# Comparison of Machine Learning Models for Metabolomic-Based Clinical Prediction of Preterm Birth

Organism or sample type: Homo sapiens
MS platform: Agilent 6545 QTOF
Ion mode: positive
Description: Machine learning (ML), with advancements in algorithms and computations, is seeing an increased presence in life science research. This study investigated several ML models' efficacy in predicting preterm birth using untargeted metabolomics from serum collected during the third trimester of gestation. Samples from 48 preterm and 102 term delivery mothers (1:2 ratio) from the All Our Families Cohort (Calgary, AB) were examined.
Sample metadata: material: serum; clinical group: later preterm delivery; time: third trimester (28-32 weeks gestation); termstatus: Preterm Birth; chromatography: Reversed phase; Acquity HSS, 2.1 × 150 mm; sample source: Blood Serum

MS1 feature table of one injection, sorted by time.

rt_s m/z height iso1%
274 313.664 1.3e3 -
275 588.373 5.8e3 29
275 195.098 4.8e3 -
275 294.691 1.9e3 37
275 129.091 1.7e3 -
275 617.344 1.4e3 -
275 224.127 1.3e3 -
275 664.376 1.1e3 31
275 616.340 1.0e3 55
275 586.357 1.4e3 67
275 364.221 9.1e2 -
275 377.177 8.8e2 -
275 566.329 5.5e3 34
275 358.209 2.5e3 22
275 196.095 1.6e3 -
275 672.878 1.0e3 86
275 513.267 9.2e2 -
276 257.135 7.0e3 -
276 929.545 6.3e3 45
276 258.135 9.5e2 -
276 538.821 9.3e2 -
276 347.166 3.0e3 19
276 225.159 8.0e2 -
276 520.331 3.4e3 17
277 118.050 1.2e3 -
277 138.062 1.7e3 -
277 282.123 1.6e3 -
277 245.086 1.2e3 -
277 83.530 1.0e3 -
277 256.122 1.0e3 -
278 239.070 6.6e3 10
278 58.065 6.4e3 -
278 104.043 5.7e3 -
278 251.146 4.1e3 27
278 209.078 3.1e3 -
278 211.143 1.6e3 -
278 149.095 1.3e3 -
278 143.060 1.3e3 -
278 106.991 9.6e2 -
278 759.397 8.5e2 46
278 94.025 8.2e2 -
278 287.150 4.7e3 32
278 403.220 1.4e3 19
278 393.180 1.3e3 -
278 323.155 1.2e3 -
278 465.189 1.0e3 -
278 210.097 4.3e3 22
278 124.036 2.9e3 -
278 201.091 2.1e3 17
278 527.315 8.2e2 -
279 451.249 1.7e3 20
279 173.096 1.5e3 -
279 246.101 1.1e3 -
279 119.085 1.1e3 -
279 153.554 8.3e2 -
279 98.975 8.3e2 -
279 311.079 2.8e3 14
279 203.044 2.1e3 -
279 192.101 1.9e3 -
279 469.277 1.7e3 33
279 226.133 1.4e3 -
279 221.078 2.7e3 -
279 280.143 2.5e3 -
279 641.891 9.7e2 48
280 609.308 4.9e3 24
280 400.219 1.1e3 -
281 307.099 2.8e3 -
281 539.266 2.5e3 20
281 622.355 1.1e3 -
281 183.062 3.3e3 -
281 205.044 1.5e3 -
281 663.874 1.1e3 46
281 207.099 4.4e3 9
281 233.114 1.6e3 -
281 170.059 9.1e2 -
282 144.549 4.4e3 -
282 262.089 1.3e3 -
282 254.129 9.9e2 -
282 642.390 8.9e2 -
282 145.050 8.0e2 -
282 301.161 1.3e3 -
282 261.157 1.9e3 -
282 728.413 1.4e3 76
282 250.143 1.1e3 -
283 257.135 5.6e3 11
283 229.106 3.4e3 -
283 147.092 3.1e3 -
283 350.224 1.9e3 46
283 206.075 1.6e3 -
283 211.057 1.3e3 -
283 163.549 1.2e3 -
283 213.111 1.2e3 -
283 213.073 9.7e2 -
283 335.135 2.2e3 23
283 719.408 1.8e3 61
283 236.118 1.6e3 -
283 783.947 1.3e3 94
283 169.086 9.8e2 -
283 364.222 9.4e2 -
283 697.424 9.4e2 -
283 211.132 8.6e2 -
283 564.356 1.9e3 37
283 699.440 1.8e3 -
283 452.736 1.4e3 65
283 103.054 1.3e3 -
283 165.099 9.8e2 -
284 268.151 3.6e3 -
284 727.410 9.9e2 -
284 734.422 8.6e2 -
284 219.098 3.3e3 14
284 830.476 1.5e3 -
284 750.426 9.2e2 -
284 283.114 1.1e3 -
284 642.869 8.1e2 -
285 279.096 1.7e3 -
285 774.942 1.3e3 111
285 921.429 1.2e3 -
285 216.099 1.1e3 -
285 413.206 1.1e3 -
285 806.460 8.0e2 -
285 597.765 1.8e3 62
285 289.160 1.5e3 -
285 461.218 1.3e3 38
285 160.075 1.0e3 -
285 383.129 1.9e3 -
285 608.756 1.6e3 59
285 238.143 1.2e3 -
285 411.495 1.1e3 57
285 587.336 1.1e3 31
285 831.479 1.1e3 -
285 638.382 8.1e2 -
285 424.732 8.0e2 -
286 677.398 4.3e3 36
286 839.480 1.6e3 76
286 323.093 3.1e3 -
286 525.739 2.2e3 53
286 253.140 1.9e3 -
286 324.169 1.8e3 -
286 370.175 1.3e3 -
286 363.478 1.3e3 54
286 326.150 8.3e2 -
286 592.345 1.6e3 38
286 789.464 1.2e3 -
286 830.977 1.0e3 39
287 126.091 3.8e3 -
287 251.174 3.6e3 15
287 121.088 1.6e3 -
287 554.249 1.3e3 -
287 886.010 1.0e3 -
287 495.275 9.9e2 -
287 427.740 8.1e2 54
287 653.334 3.0e3 27
287 736.441 3.0e3 -
287 414.234 1.8e3 21
287 838.479 9.2e2 74
287 131.001 9.2e2 -
287 239.088 2.3e3 -
287 405.758 1.7e3 62
287 338.161 1.5e3 38
287 132.039 8.3e2 -
287 111.525 8.3e2 -
287 270.138 8.1e2 -
288 391.192 2.1e3 -
288 583.292 1.7e3 -
288 267.155 9.3e2 -
288 281.188 9.1e2 -
288 416.749 9.0e2 -
288 261.066 8.7e2 -
288 345.150 1.9e3 -
288 655.278 1.3e3 73
288 886.512 1.2e3 -
288 698.405 9.5e2 -
288 449.838 8.7e2 60
288 269.135 6.5e3 -
288 161.057 1.4e3 -
288 666.269 1.3e3 68
288 895.014 1.2e3 -
289 864.408 3.6e3 35
289 306.205 2.6e3 20
289 127.074 1.6e3 -
289 432.708 1.5e3 45
289 158.117 1.4e3 -
289 211.142 1.2e3 -
289 451.680 1.0e3 54
289 189.050 1.0e3 -
289 165.088 3.9e3 -
289 122.059 2.9e3 -
289 215.125 2.4e3 -
289 197.078 2.2e3 -
289 580.345 1.7e3 42
289 942.045 9.8e2 89
290 144.549 1.8e3 -
290 608.381 1.5e3 -
290 895.516 1.3e3 -
290 119.086 8.1e2 -
290 318.164 6.7e3 22
290 282.159 5.8e3 -
290 422.242 1.2e3 -
290 917.527 8.5e2 -
290 733.423 8.4e2 -
290 161.096 8.3e2 -
290 311.079 1.6e3 -
290 538.808 1.6e3 27
290 123.080 1.5e3 -
290 191.067 1.4e3 -
290 120.538 1.3e3 -
290 941.544 1.1e3 -
290 224.126 1.1e3 -
290 109.101 1.1e3 -
290 153.554 1.0e3 -
290 203.065 1.0e3 -
290 527.817 9.4e2 75
290 257.100 9.2e2 -
291 788.465 2.6e3 -
291 95.086 2.1e3 -
291 242.107 2.0e3 -
291 455.261 1.4e3 -
291 594.844 1.0e3 55
291 809.472 8.6e2 -
291 421.239 7.1e3 -
291 297.180 5.0e3 15
291 157.085 2.3e3 -
291 256.144 1.6e3 -
291 201.111 1.6e3 -
291 483.274 1.3e3 52
291 950.548 1.3e3 100
291 97.065 1.1e3 -
291 957.572 3.0e3 52
291 247.054 3.0e3 -
291 172.133 2.4e3 -
291 137.059 2.0e3 -
291 461.292 1.4e3 67
292 141.536 1.2e3 -
292 263.124 9.6e2 -
292 846.506 4.8e3 -
292 271.114 2.0e3 -
292 472.283 1.1e3 -
292 997.579 1.0e3 54
292 271.060 5.3e3 11
292 317.156 2.3e3 -
292 135.091 8.3e2 -
293 372.224 2.4e3 24
293 847.507 2.1e3 -
293 360.174 2.1e3 38
293 697.360 1.6e3 39
293 98.044 8.3e2 -
293 352.164 5.0e3 19
294 315.136 1.6e3 -
294 457.232 1.5e3 -
294 182.087 1.4e3 -
294 140.107 1.3e3 -
294 703.412 1.2e3 52
294 294.123 2.4e3 -
294 900.530 9.6e2 -
294 254.138 9.3e2 -
294 539.311 1.6e3 -
294 281.185 8.5e2 -
294 167.106 8.4e2 -
295 227.088 1.1e3 -
295 920.538 8.2e2 -
295 483.290 1.8e3 -
295 899.533 1.4e3 -
295 265.140 1.1e3 -
295 627.318 1.0e3 -
295 227.125 2.1e3 -
295 650.380 1.3e3 49
295 182.190 1.3e3 -
295 516.826 1.3e3 69
296 217.154 4.3e3 12
296 594.344 1.8e3 -
296 329.186 1.2e3 39
296 337.699 1.1e3 -
296 246.169 9.8e2 -
296 657.366 6.0e3 26
296 199.094 3.1e3 -
296 236.118 1.7e3 -
296 297.093 1.1e3 -
296 652.406 8.1e2 -
296 292.143 2.5e3 -
296 435.218 1.4e3 -
296 627.893 9.6e2 -
296 583.350 8.4e2 63
297 649.877 1.6e3 -
297 345.187 1.1e3 -
297 178.086 1.4e3 -
297 238.143 9.9e2 -
297 132.080 8.4e2 -
298 279.181 3.4e3 14
298 140.094 2.8e3 -
298 109.064 1.5e3 -
298 169.086 1.5e3 -
298 136.075 1.4e3 -
298 479.245 1.3e3 -
298 572.359 9.9e2 -
298 191.115 2.9e3 -
298 183.101 1.4e3 -
298 741.386 8.4e2 -
299 465.265 4.2e3 19
299 382.187 2.2e3 38
299 263.124 1.5e3 -
299 184.133 1.1e3 -
299 636.371 1.0e3 -
299 213.146 9.6e2 -
299 211.131 9.0e2 -
299 742.301 8.9e2 48
299 281.098 9.8e2 -
300 179.064 3.4e3 12
300 705.413 1.9e3 73
300 816.981 1.5e3 63
300 207.099 3.7e3 15
300 337.109 1.4e3 -
300 196.094 1.3e3 -
301 284.138 3.5e3 -
301 816.480 1.8e3 53
301 760.945 1.7e3 87
301 347.166 1.0e3 29
301 164.556 9.1e2 -
301 814.481 8.7e2 -
301 231.122 2.2e3 -
301 372.224 1.5e3 -
301 701.392 3.2e3 32
301 175.073 1.7e3 -
301 322.153 1.4e3 -
301 351.199 1.3e3 34
301 359.712 1.2e3 54
301 691.412 1.0e3 -
302 362.190 6.8e3 28
302 501.258 1.4e3 43
302 872.013 1.3e3 121
303 235.093 4.7e3 15
303 111.080 3.9e3 11
303 282.159 3.2e3 -
303 239.089 2.7e3 13
303 279.119 2.3e3 14
303 153.091 2.1e3 -
303 221.078 9.1e2 -
303 255.120 5.5e3 13
303 181.084 3.1e3 -
303 927.548 1.6e3 -
303 362.231 9.0e2 -
303 171.101 9.0e2 -
303 114.091 2.0e3 -
303 210.110 1.6e3 -
303 95.085 9.5e2 -
304 172.075 8.0e2 -
304 404.200 1.5e3 41
304 199.094 5.6e3 9
304 361.182 2.5e3 -
304 983.582 1.4e3 -
304 523.271 1.3e3 48
304 219.099 1.1e3 -
305 221.114 3.5e3 16
305 294.159 2.0e3 -
305 928.048 1.4e3 74
305 401.176 9.9e2 -
305 983.081 1.1e3 -
305 359.166 9.8e2 -
305 244.107 8.6e2 -
306 177.089 2.7e3 -
306 317.155 2.2e3 17
306 281.173 9.4e2 -
306 124.557 3.9e3 -
306 369.181 8.5e2 -
306 335.137 7.0e3 12
306 104.044 2.6e3 -
306 150.090 2.1e3 -
306 745.417 1.5e3 -
306 381.725 1.1e3 51
306 373.212 8.9e2 40
307 145.070 4.8e3 -
307 384.203 4.6e3 35
307 212.059 3.1e3 11
307 509.291 2.0e3 24
307 208.619 1.1e3 -
307 83.085 8.5e2 -
307 984.083 8.3e2 -
307 167.593 1.7e3 -
307 213.145 8.8e2 -
307 189.088 5.2e3 11
307 259.151 1.0e3 -
308 287.145 4.3e3 -
308 207.062 1.9e3 19
308 253.104 2.6e3 -
308 594.360 1.3e3 30
309 545.283 1.3e3 62
309 228.120 1.1e3 -
309 426.213 8.9e2 -
309 241.104 6.4e3 9
309 483.292 1.3e3 27
309 353.104 8.7e2 -
310 663.265 9.5e2 85
310 167.070 8.4e2 -
310 682.239 1.0e3 82
310 232.984 9.4e2 -
310 674.256 8.8e2 66
310 157.133 5.6e3 -
310 257.178 1.5e3 -
311 269.099 2.9e3 10
311 247.093 1.5e3 -
311 406.216 4.2e3 34
